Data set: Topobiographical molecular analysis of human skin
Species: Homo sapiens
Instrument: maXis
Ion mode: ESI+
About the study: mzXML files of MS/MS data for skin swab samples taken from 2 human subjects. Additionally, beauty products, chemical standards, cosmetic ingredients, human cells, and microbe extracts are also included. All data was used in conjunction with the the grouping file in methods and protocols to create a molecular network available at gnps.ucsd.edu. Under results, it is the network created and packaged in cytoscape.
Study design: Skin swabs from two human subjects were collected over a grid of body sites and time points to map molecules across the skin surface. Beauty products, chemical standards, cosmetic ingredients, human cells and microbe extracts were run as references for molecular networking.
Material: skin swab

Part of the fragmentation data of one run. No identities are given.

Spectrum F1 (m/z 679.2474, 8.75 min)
109.1041,33
119.0848,37
245.2338,34
337.1022,647
338.1095,119
365.1344,1000
366.1359,329
367.1427,48
663.4474,41
677.4561,63

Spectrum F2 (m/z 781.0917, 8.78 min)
115.1065,139
117.0895,161
173.1557,105
233.1667,121
337.1016,239
365.1356,1000
366.1409,139
369.2715,87
778.6152,112
781.0977,658

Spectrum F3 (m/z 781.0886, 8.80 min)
115.1111,169
173.1500,118
337.1032,296
365.1335,1000
366.1439,159
411.3465,102
772.0739,108
778.4895,105
779.5817,99
781.0912,656

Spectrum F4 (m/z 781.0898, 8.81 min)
115.1109,181
117.0902,150
173.1546,188
337.1060,434
365.1330,1000
366.1401,166
778.6370,281
779.5092,175
779.5748,209
781.0942,678

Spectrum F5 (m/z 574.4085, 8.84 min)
125.0904,197
195.1454,197
261.1068,394
317.1706,1000
318.1762,226
337.1004,234
365.1330,438
541.4564,248
572.4533,263
574.4139,920

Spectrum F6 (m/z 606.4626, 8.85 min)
173.1543,172
261.1075,81
267.1535,91
365.1324,427
366.1408,121
423.3559,116
597.9482,195
598.4554,128
598.9577,104
606.4654,1000

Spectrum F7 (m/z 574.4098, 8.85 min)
227.1983,315
233.0764,228
261.1035,302
277.2143,234
317.1723,753
337.0953,284
365.1345,420
366.1399,179
571.4596,259
574.4136,1000

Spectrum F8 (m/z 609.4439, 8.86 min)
173.1515,91
423.3612,1000
424.3597,194
597.9514,109
598.4552,106
600.4360,130
606.4688,405
606.9681,408
607.4651,401
609.4477,435

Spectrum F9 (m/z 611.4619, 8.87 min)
173.1532,79
214.1538,136
231.1951,69
277.2144,108
295.2261,92
423.3612,1000
424.3664,239
425.3631,97
608.9462,70
609.4539,125

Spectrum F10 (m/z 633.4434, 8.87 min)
132.9940,81
189.1132,106
237.0804,85
261.0994,88
517.3867,88
522.8549,92
631.4158,130
631.4481,141
631.4932,106
633.4509,1000

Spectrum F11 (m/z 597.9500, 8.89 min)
115.1105,192
173.1519,315
175.1303,283
231.1919,312
269.7191,239
272.1931,275
295.1935,246
317.1685,605
560.5063,192
597.9529,1000

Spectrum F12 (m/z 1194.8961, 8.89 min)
115.1179,81
117.0866,64
121.1025,67
261.1446,76
275.1601,70
531.4019,73
928.9692,67
1078.8057,67
1157.7642,81
1194.9060,1000

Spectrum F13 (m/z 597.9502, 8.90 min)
115.1118,289
117.0908,230
173.1536,662
231.1951,247
269.7193,401
270.2176,202
295.1868,342
298.7354,226
317.1719,592
597.9547,1000

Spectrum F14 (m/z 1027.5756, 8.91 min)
243.0977,35
365.1354,1000
366.1387,277
367.1443,37
663.4500,35
664.4614,37
665.4662,27
685.4361,106
686.4375,23
1027.5704,38

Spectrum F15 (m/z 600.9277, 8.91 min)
115.1113,276
173.1532,572
270.2191,284
317.1703,881
345.2045,309
365.1354,1000
597.9539,395
598.4582,650
599.4255,514
600.9292,313

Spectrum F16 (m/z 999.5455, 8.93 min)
337.1027,1000
337.3530,24
338.1065,228
339.1121,50
685.4325,144
686.4407,87
687.4429,25
981.7277,23
997.6409,34
999.5466,51

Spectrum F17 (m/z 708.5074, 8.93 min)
365.1346,1000
366.1362,224
383.1374,150
384.1430,39
439.2013,184
440.2025,80
495.2658,89
663.4497,176
664.4551,79
708.5143,167

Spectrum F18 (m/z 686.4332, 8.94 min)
117.0908,137
247.1618,132
328.7400,132
407.3670,142
571.4617,132
666.4531,294
683.3710,137
683.4799,206
684.4894,162
686.4395,1000

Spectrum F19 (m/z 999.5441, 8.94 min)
235.1212,23
337.1038,1000
337.1987,22
338.1082,219
339.1086,40
495.2508,21
685.4328,258
686.4330,102
687.4351,20
999.5433,23

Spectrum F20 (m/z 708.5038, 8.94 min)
365.1348,1000
366.1367,220
367.1389,97
383.1392,184
384.1454,56
439.2024,212
495.2647,92
663.4512,145
664.4561,72
708.5123,176

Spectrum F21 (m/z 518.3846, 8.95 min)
95.0440,89
97.0627,93
133.0993,85
179.1059,89
209.1150,93
217.1164,89
219.1395,97
233.1123,585
339.2218,93
518.3885,1000

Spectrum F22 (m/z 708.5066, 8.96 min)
327.0786,168
365.1357,1000
366.1381,251
367.1386,103
383.1413,117
439.2026,109
495.2647,166
663.4531,195
664.4585,102
708.5084,204

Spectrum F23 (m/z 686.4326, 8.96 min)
159.1443,131
163.0733,167
215.1634,181
227.1301,231
233.1776,163
317.2090,140
665.4656,145
666.4703,276
684.4947,172
686.4399,1000

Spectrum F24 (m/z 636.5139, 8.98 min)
141.1124,171
171.0995,186
395.3663,994
396.3662,384
397.3744,261
413.3759,1000
414.3818,514
583.4718,363
584.4737,312
633.4340,162

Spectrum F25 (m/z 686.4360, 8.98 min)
157.1228,184
207.1362,141
243.1961,127
264.1799,236
348.1860,137
384.1405,160
441.2113,165
665.4603,382
666.4523,208
686.4349,1000

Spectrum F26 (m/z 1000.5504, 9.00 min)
171.1062,28
327.2819,26
337.1042,1000
338.1045,206
339.1037,93
665.4354,28
685.4337,181
686.4329,71
687.4404,39
1000.5494,36

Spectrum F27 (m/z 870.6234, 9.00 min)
115.1111,383
117.0900,167
173.1519,300
174.1545,167
175.1345,188
255.2302,275
867.6533,904
868.1491,1000
868.6594,796
870.6277,363

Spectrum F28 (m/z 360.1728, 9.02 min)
87.9222,20
105.0331,362
106.0353,48
163.0749,1000
164.0779,113

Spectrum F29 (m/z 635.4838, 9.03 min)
115.1123,132
117.0899,150
337.1031,102
409.3799,135
429.2840,108
626.9712,204
627.4750,111
629.4559,96
633.4623,168
635.4923,1000

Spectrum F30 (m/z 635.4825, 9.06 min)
115.1124,113
117.0911,75
173.1535,182
267.1598,78
269.7113,76
337.0968,123
626.9761,236
627.4723,222
629.4540,73
635.4855,1000

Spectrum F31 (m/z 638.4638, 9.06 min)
115.1101,93
117.0876,107
173.1524,283
626.9716,180
627.4755,176
629.4515,109
635.4866,1000
635.9875,928
636.4941,521
638.4690,907

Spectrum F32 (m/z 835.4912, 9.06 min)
163.0654,106
365.1339,1000
366.1383,443
367.1335,154
652.5910,143
653.5945,120
746.4274,83
814.6080,86
831.5960,83
833.5751,117

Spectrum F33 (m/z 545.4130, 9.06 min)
121.0980,71
133.1017,94
135.0007,75
195.1431,84
197.1584,71
261.1488,221
288.9744,75
293.2076,75
337.1010,185
545.4155,1000

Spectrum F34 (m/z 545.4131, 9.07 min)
145.1080,35
181.1152,32
201.1483,28
203.1440,30
236.2090,35
261.1451,93
279.2402,28
367.1420,28
543.4093,50
545.4161,1000

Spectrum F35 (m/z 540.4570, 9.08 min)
109.0628,216
119.0849,204
121.1015,156
145.1006,352
151.0751,788
155.1079,204
163.1112,184
221.1516,1000
227.1264,160
239.1635,200

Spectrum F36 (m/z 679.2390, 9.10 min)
337.1037,517
338.1054,269
365.1358,1000
366.1385,192
367.1425,88
663.4467,74
675.4958,60
676.4861,51
677.4955,46
677.6174,48

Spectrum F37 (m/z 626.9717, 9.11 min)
115.1104,393
173.1530,333
175.1327,203
231.1943,380
233.1731,177
298.7393,193
327.7545,203
411.3569,263
624.7940,177
626.9778,1000

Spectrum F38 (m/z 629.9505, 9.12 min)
115.1107,542
173.1522,659
175.1308,208
231.1940,239
269.7175,277
411.3615,398
626.9761,776
627.4741,1000
627.9760,227
629.9511,258

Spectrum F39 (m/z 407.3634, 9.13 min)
121.0991,149
148.1136,135
203.1792,1000
204.1800,139
217.1924,295
218.1990,174
311.2790,153
365.1378,672
366.1394,214
407.3641,929

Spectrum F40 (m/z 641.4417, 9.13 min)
115.1125,61
173.1516,71
185.1340,53
629.4581,53
629.9516,66
637.9677,1000
638.4684,973
638.9693,321
639.4681,153
641.4466,199

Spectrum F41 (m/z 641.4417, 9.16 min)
173.1524,51
214.1531,76
629.4550,82
629.9532,76
630.4456,55
637.9642,798
638.4670,1000
638.9698,449
639.4697,183
641.4468,313

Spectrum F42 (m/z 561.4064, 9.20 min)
131.0887,90
227.1940,83
233.1754,83
269.2513,126
337.1086,209
365.2358,93
479.3615,136
523.4138,136
559.3910,146
561.4113,1000

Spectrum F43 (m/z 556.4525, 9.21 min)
107.0856,89
145.1046,85
167.1067,106
252.2640,96
253.1363,160
521.4144,1000
522.4230,379
523.4267,135
539.4255,99
554.4356,220

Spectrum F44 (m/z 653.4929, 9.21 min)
111.0797,98
261.1060,53
309.1719,57
337.1033,1000
338.1078,269
339.1121,115
365.1360,53
372.2425,93
651.5068,57
653.4962,172

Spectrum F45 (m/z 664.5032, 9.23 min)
321.1029,167
365.1399,175
395.3700,215
551.3506,162
656.8168,268
661.4898,219
662.1733,184
662.4875,180
662.5361,202
664.5054,1000

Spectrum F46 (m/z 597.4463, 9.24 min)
95.0847,109
117.0693,101
125.0547,97
183.1002,101
293.1906,120
411.3615,1000
412.3631,248
413.3698,140
594.4706,140
595.3774,101

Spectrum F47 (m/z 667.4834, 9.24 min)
173.1518,153
293.1736,161
325.1964,153
338.1059,149
365.1394,199
656.5107,199
664.5087,1000
665.0075,739
665.5149,429
667.4925,919

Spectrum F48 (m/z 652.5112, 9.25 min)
267.1595,133
297.1734,76
298.1730,80
337.1042,1000
338.1066,156
361.2326,177
365.1335,71
379.2487,151
411.3598,115
652.5071,76

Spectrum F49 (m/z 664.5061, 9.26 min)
115.1116,52
117.0902,83
173.1519,74
269.7163,69
655.9984,90
656.4920,47
656.9879,78
657.5012,43
662.5008,43
664.5110,1000

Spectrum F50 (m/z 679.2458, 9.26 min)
283.2634,63
284.2650,32
337.1041,465
338.1046,105
339.1058,43
361.2344,34
365.1351,1000
366.1381,286
367.1416,49
677.4902,33

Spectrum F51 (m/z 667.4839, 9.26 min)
173.1518,79
223.1365,92
365.1331,127
414.8199,90
656.0018,136
656.4979,273
664.5094,884
665.0077,918
665.5084,578
667.4890,1000

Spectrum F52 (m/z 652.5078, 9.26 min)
161.0936,66
309.1708,49
337.1034,1000
338.1067,169
361.2330,108
362.2401,55
379.2498,107
411.3564,163
412.3631,80
652.5116,68

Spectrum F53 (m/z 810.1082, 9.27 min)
173.1539,341
283.2609,973
284.2655,224
309.2791,151
337.1061,161
365.1350,632
377.1982,197
806.5941,144
808.6057,254
810.1116,1000

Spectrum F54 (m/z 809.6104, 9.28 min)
115.1113,264
117.0911,159
173.1512,168
283.2616,528
284.2639,153
365.1330,700
801.0967,135
806.5235,135
807.5463,135
809.6132,1000

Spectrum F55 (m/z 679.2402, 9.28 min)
283.2591,63
337.1027,532
338.1046,171
361.2414,28
365.1353,1000
366.1380,238
367.1377,64
663.4493,35
676.6047,29
677.4747,34

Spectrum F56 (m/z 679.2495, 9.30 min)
173.1519,42
267.1549,29
337.1042,459
338.1091,125
365.1346,1000
366.1375,204
367.1421,62
379.2479,33
676.6064,36
677.4886,35

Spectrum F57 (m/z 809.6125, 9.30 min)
115.1106,245
173.1524,274
283.2619,402
284.2618,177
337.1025,145
365.1337,1000
366.1368,172
499.3359,164
806.6379,110
809.6134,870

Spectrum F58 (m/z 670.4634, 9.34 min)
115.1116,58
117.0899,36
173.1519,78
243.1759,40
301.2203,38
666.9864,795
667.4901,1000
667.9907,578
668.4911,178
670.4696,234

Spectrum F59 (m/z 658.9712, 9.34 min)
115.1110,447
117.0915,438
231.1976,283
243.1760,361
269.7193,287
401.2290,611
655.9965,963
656.4975,1000
656.9904,459
658.9747,541

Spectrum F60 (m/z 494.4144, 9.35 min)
105.0691,167
119.0842,177
133.1015,252
147.1163,194
163.0746,208
175.1102,486
176.1129,150
193.1221,1000
194.1240,275
297.2778,292

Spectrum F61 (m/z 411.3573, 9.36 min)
95.0867,80
107.0848,74
119.0850,77
160.0886,77
161.0939,83
171.1140,74
177.0869,71
195.1205,74
409.0945,83
411.3600,1000

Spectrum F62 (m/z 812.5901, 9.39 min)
173.1529,146
283.2621,150
284.2664,90
365.1350,1000
366.1374,201
809.6133,402
809.6935,74
810.1160,397
810.6155,304
812.5983,340

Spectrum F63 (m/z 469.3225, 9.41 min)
132.9872,69
207.1017,76
233.1116,87
240.1485,76
325.1956,73
329.1707,76
365.1408,76
422.3414,69
467.2552,76
469.3296,1000

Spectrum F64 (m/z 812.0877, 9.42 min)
117.0902,98
173.1544,135
283.2614,176
284.2657,99
365.1349,618
366.1370,145
808.6837,196
809.6135,1000
810.1169,871
812.0919,784

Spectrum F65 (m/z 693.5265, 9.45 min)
233.1723,107
377.2275,88
381.1104,259
685.5164,134
690.1653,98
690.5269,88
691.0129,98
691.5175,122
691.6006,98
693.5311,1000

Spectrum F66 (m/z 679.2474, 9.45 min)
283.2623,22
335.1819,21
337.1038,433
338.1078,100
365.1347,1000
366.1407,188
367.1389,51
383.1398,23
636.4632,21
677.5339,23

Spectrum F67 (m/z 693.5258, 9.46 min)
115.1126,72
173.1508,130
231.1970,66
353.0752,85
381.1108,182
429.2812,75
679.4534,67
685.0157,154
690.5071,93
693.5309,1000

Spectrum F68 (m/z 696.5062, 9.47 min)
117.0906,131
173.1525,113
337.1039,85
381.1122,82
685.0223,171
685.5237,133
693.5308,925
694.0325,1000
694.5324,562
696.5109,883

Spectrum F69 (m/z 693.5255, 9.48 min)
115.1115,49
117.0907,43
173.1543,108
233.1775,43
255.2266,40
381.1113,56
685.0192,74
685.5195,72
690.5377,35
693.5301,1000

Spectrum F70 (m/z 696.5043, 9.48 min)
115.1112,85
173.1520,147
175.1306,102
381.1122,105
685.0176,78
685.5181,94
693.5326,776
694.0323,1000
694.5339,421
696.5107,746

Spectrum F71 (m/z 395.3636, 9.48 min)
123.1112,80
133.0982,119
145.1038,168
146.9956,83
195.1236,107
196.1189,113
199.1461,86
213.1594,83
393.3433,113
395.3685,1000

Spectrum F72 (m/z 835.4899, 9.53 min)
309.2758,268
310.2812,108
337.1031,1000
338.1101,246
365.1387,82
475.2745,80
831.0965,93
832.6039,110
832.6589,80
833.6115,76

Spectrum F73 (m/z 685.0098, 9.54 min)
115.1120,365
173.1548,427
231.1917,216
233.1758,227
298.7397,271
339.1070,224
365.1354,235
366.1383,259
368.1450,247
685.0126,1000

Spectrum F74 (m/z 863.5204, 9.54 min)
107.0891,132
174.1600,81
231.1944,114
283.2615,93
365.1360,1000
366.1377,461
680.6020,93
681.6437,111
860.1230,105
860.6360,96

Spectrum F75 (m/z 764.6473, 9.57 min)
173.1501,137
233.1756,162
283.2625,1000
284.2659,398
307.2615,208
323.2928,129
365.1378,245
761.5148,125
762.5976,154
762.6448,291

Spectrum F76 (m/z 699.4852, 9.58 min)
115.1106,48
163.0751,91
173.1507,126
309.2794,53
445.3160,39
696.0101,763
696.5124,1000
697.0096,572
697.5145,162
699.4884,323

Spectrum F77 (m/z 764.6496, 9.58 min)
175.1276,148
233.1749,203
283.2625,1000
284.2669,161
307.2626,300
308.2606,116
337.0966,242
761.5612,187
762.6443,323
764.6531,900

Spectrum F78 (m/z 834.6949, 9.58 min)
97.1000,135
309.2771,853
310.2843,192
337.0973,109
365.1330,314
820.6236,125
830.6254,128
831.5750,147
831.6149,202
834.7039,1000

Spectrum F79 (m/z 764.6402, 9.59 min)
117.0910,119
173.1521,142
233.1729,186
283.2616,1000
284.2696,159
307.2664,166
365.1314,176
565.4139,129
762.5759,149
762.6427,220

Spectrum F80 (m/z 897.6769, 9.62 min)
115.1147,313
117.0900,268
173.1525,504
233.1767,276
585.4456,187
894.7091,167
895.0092,207
895.6625,256
895.7930,163
897.6802,1000

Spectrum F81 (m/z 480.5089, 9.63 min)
112.0882,55
141.1136,196
149.1027,60
224.2165,57
228.2367,64
236.1726,55
239.1487,77
256.2636,106
340.3514,60
480.5140,1000

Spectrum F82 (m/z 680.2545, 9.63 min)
115.1133,28
283.2642,30
298.7355,30
337.1039,703
338.1071,161
339.1084,27
365.1353,1000
366.1393,299
367.1403,48
677.5131,29

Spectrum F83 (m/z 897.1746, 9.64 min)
115.1096,191
117.0907,351
173.1517,392
231.1972,135
365.1383,139
585.4412,205
586.4754,135
894.6287,156
895.6568,135
897.1788,1000

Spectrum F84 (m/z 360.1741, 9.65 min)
105.0332,347
106.0350,44
163.0747,1000
164.0795,168
165.0816,20

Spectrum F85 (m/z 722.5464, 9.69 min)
173.1551,194
283.2618,348
284.2632,103
337.1023,131
381.1076,195
714.0391,77
719.5345,112
720.5328,74
720.6370,355
722.5521,1000

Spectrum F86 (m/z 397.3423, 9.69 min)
95.0840,101
107.0829,86
123.1158,89
128.9623,97
132.0923,89
172.1298,105
196.0854,86
273.2527,89
395.3618,163
397.3448,1000

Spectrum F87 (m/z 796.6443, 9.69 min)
173.1525,84
227.1996,565
271.2239,91
337.0998,105
365.1358,185
369.2631,86
792.8083,93
793.6046,105
794.5622,182
796.6348,1000

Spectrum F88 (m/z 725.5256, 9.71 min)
115.1115,113
117.0894,113
173.1526,130
233.1762,87
381.1083,97
714.5428,76
722.5530,877
723.0551,1000
723.5579,488
725.5299,426

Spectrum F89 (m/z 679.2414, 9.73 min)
283.2619,36
308.2662,31
337.1040,492
338.1067,81
361.2391,26
365.1353,1000
366.1380,263
367.1445,43
676.5953,21
677.6093,33

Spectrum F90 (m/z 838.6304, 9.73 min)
117.0896,215
173.1535,296
227.2011,180
233.1801,187
309.2805,401
310.2791,246
834.7040,208
835.7073,222
836.6223,208
838.6403,1000

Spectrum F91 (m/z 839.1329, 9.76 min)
117.0897,167
173.1537,237
227.2009,285
309.2751,215
337.1076,153
429.2880,167
835.5923,171
835.7045,149
836.6262,316
839.1382,1000

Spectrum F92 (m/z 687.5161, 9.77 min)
133.0868,136
309.2775,1000
310.2806,263
311.2802,130
365.1353,180
377.2188,105
401.2204,214
411.3676,108
685.4974,201
687.5192,644

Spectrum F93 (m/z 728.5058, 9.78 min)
115.1106,57
173.1530,75
231.1960,39
365.1435,34
724.5603,37
725.0285,653
725.5316,1000
726.0295,487
726.5303,246
728.5096,251

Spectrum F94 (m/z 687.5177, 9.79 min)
177.1122,87
307.2581,179
309.2788,1000
310.2825,347
401.2287,173
402.2318,122
684.5664,94
685.4202,84
685.5024,237
687.5158,469

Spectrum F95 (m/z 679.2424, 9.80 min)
267.1592,21
283.2589,26
337.1038,599
338.1078,86
361.2320,63
365.1352,1000
366.1392,239
367.1370,43
379.2503,41
677.5228,34

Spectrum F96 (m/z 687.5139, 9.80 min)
197.1279,128
285.2522,107
307.2581,128
309.2778,1000
310.2798,189
401.2300,544
669.1641,121
684.9982,125
685.5057,377
687.5223,769

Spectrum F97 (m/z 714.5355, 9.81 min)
115.1110,203
173.1525,398
175.1319,199
231.1956,180
233.1776,191
323.2570,191
327.7505,184
443.8464,180
712.5266,184
714.5443,1000

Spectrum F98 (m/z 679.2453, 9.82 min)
141.1163,23
283.2599,28
337.1045,468
338.1068,113
365.1354,1000
366.1385,274
367.1426,53

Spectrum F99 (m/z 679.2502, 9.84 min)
337.1031,356
338.1061,78
365.1357,1000
366.1390,212
367.1389,22
676.6067,21

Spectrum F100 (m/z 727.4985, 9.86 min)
115.1105,45
173.1521,100
272.1981,40
337.1017,42
723.5555,130
724.0593,59
724.5670,48
725.0297,1000
725.5319,722
727.5064,500

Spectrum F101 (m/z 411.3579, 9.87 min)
95.0810,46
105.0700,74
129.9872,50
135.0000,46
167.1094,50
235.2324,50
275.2693,90
280.0017,48
392.3133,46
411.3600,1000

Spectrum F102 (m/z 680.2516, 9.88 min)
337.1029,444
338.1068,124
339.1108,35
365.1351,1000
366.1386,291
367.1400,48

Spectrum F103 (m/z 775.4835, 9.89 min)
111.0818,91
125.9323,91
257.9447,87
365.1353,1000
366.1368,344
376.9008,104
457.9292,91
507.4365,104
753.6000,162
772.5567,104

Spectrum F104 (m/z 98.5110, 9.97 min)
91.0080,1000
95.9534,618

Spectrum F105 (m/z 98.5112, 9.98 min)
88.5098,122
89.5066,338
90.0104,125
98.5118,1000

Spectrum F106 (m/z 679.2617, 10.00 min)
332.8297,27
337.1029,480
338.1083,115
339.1158,45
365.1347,1000
366.1382,260
367.1389,54
380.2198,24
383.3819,24
565.8273,25
